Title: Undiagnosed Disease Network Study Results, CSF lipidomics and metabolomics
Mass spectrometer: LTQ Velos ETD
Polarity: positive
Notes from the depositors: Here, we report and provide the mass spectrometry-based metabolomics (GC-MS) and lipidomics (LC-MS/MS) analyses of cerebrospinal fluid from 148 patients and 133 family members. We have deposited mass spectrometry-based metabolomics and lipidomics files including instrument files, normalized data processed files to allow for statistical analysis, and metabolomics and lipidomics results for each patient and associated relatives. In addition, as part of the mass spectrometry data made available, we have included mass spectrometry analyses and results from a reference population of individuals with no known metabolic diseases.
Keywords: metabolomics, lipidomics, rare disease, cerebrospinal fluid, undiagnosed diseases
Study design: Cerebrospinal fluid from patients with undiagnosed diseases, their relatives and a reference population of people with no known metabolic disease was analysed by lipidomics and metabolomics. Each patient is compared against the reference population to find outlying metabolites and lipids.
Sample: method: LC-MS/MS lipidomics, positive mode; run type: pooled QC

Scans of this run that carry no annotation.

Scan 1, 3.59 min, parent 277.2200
ProductMz & Relative intensity \\
95.065 & 10 \\
109.130 & 9 \\
121.130 & 6 \\
123.056 & 5 \\
133.088 & 9 \\
135.121 & 12 \\
137.134 & 7 \\
147.154 & 8 \\
149.125 & 15 \\
151.147 & 26 \\
155.094 & 12 \\
159.103 & 6 \\
161.192 & 9 \\
163.151 & 9 \\
165.168 & 99 \\
171.204 & 5 \\
179.163 & 60 \\
193.089 & 12 \\
207.151 & 22 \\
217.189 & 8 \\
221.182 & 25 \\
231.175 & 16 \\
235.296 & 8 \\
241.250 & 26 \\
242.292 & 10 \\
249.189 & 10 \\
259.231 & 100 \\
260.237 & 40 \\

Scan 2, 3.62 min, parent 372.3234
ProductMz & Relative intensity \\
121.883 & 4 \\
170.118 & 5 \\
288.182 & 4 \\
334.237 & 100 \\
336.252 & 66 \\

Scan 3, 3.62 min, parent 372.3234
ProductMz & Relative intensity \\
170.048 & 5 \\
189.143 & 3 \\
232.238 & 4 \\
256.165 & 7 \\
272.162 & 6 \\
274.268 & 4 \\
277.211 & 4 \\
278.101 & 3 \\
280.212 & 5 \\
294.319 & 7 \\
295.239 & 5 \\
301.348 & 3 \\
310.204 & 4 \\
311.158 & 3 \\
312.333 & 14 \\
314.292 & 7 \\
319.271 & 3 \\
322.363 & 4 \\
327.353 & 8 \\
328.258 & 4 \\
329.372 & 7 \\
334.216 & 100 \\
335.282 & 8 \\
336.258 & 81 \\
337.268 & 13 \\
340.268 & 7 \\
354.217 & 68 \\
355.187 & 56 \\

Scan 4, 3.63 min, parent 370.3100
ProductMz & Relative intensity \\
292.343 & 5 \\
294.225 & 4 \\
310.228 & 25 \\
312.358 & 10 \\
332.235 & 9 \\
334.263 & 100 \\
335.190 & 6 \\
352.287 & 30 \\
353.233 & 16 \\

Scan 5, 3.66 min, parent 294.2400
ProductMz & Relative intensity \\
170.134 & 5 \\
259.238 & 10 \\
277.246 & 100 \\
294.239 & 8 \\

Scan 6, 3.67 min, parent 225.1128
ProductMz & Relative intensity \\
54.963 & 56 \\
81.095 & 83 \\
99.104 & 20 \\
125.097 & 8 \\
143.060 & 4 \\
147.156 & 4 \\
153.065 & 100 \\
165.115 & 11 \\
166.142 & 4 \\
167.113 & 4 \\
183.165 & 4 \\
189.209 & 16 \\
190.112 & 16 \\
197.214 & 5 \\
207.137 & 53 \\
208.127 & 32 \\

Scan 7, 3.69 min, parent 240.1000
ProductMz & Relative intensity \\
156.109 & 5 \\
177.136 & 10 \\
181.140 & 5 \\
187.174 & 5 \\
205.107 & 16 \\
209.017 & 30 \\
221.253 & 9 \\
222.102 & 100 \\
223.130 & 76 \\

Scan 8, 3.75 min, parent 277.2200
ProductMz & Relative intensity \\
95.088 & 7 \\
109.095 & 6 \\
113.085 & 5 \\
135.079 & 3 \\
147.105 & 5 \\
149.092 & 7 \\
151.178 & 6 \\
155.100 & 7 \\
163.153 & 3 \\
165.139 & 100 \\
179.156 & 27 \\
193.173 & 6 \\
207.145 & 16 \\
221.135 & 3 \\
231.215 & 7 \\
241.189 & 9 \\
249.201 & 3 \\
259.216 & 39 \\
260.188 & 11 \\

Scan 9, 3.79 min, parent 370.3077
ProductMz & Relative intensity \\
210.091 & 3 \\
228.203 & 4 \\
241.133 & 3 \\
309.275 & 3 \\
310.299 & 11 \\
312.287 & 13 \\
332.364 & 7 \\
334.261 & 100 \\
335.226 & 6 \\
352.264 & 38 \\
353.376 & 9 \\

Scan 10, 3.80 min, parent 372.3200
ProductMz & Relative intensity \\
170.121 & 5 \\
174.160 & 5 \\
194.123 & 5 \\
218.278 & 5 \\
240.155 & 21 \\
334.237 & 100 \\
336.252 & 43 \\
354.207 & 8 \\

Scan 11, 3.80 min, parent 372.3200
ProductMz & Relative intensity \\
185.106 & 3 \\
208.089 & 4 \\
222.180 & 3 \\
227.169 & 4 \\
240.250 & 26 \\
289.316 & 4 \\
290.206 & 3 \\
294.278 & 3 \\
295.339 & 7 \\
296.237 & 6 \\
300.241 & 4 \\
309.297 & 4 \\
312.191 & 9 \\
313.347 & 5 \\
314.243 & 13 \\
316.158 & 5 \\
327.385 & 7 \\
328.246 & 3 \\
330.304 & 4 \\
334.294 & 100 \\
336.317 & 66 \\
337.367 & 8 \\
340.364 & 11 \\
354.268 & 43 \\
355.180 & 45 \\

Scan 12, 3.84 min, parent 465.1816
ProductMz & Relative intensity \\
331.174 & 3 \\
387.181 & 64 \\
408.179 & 5 \\
409.130 & 47 \\
433.173 & 100 \\
447.363 & 4 \\
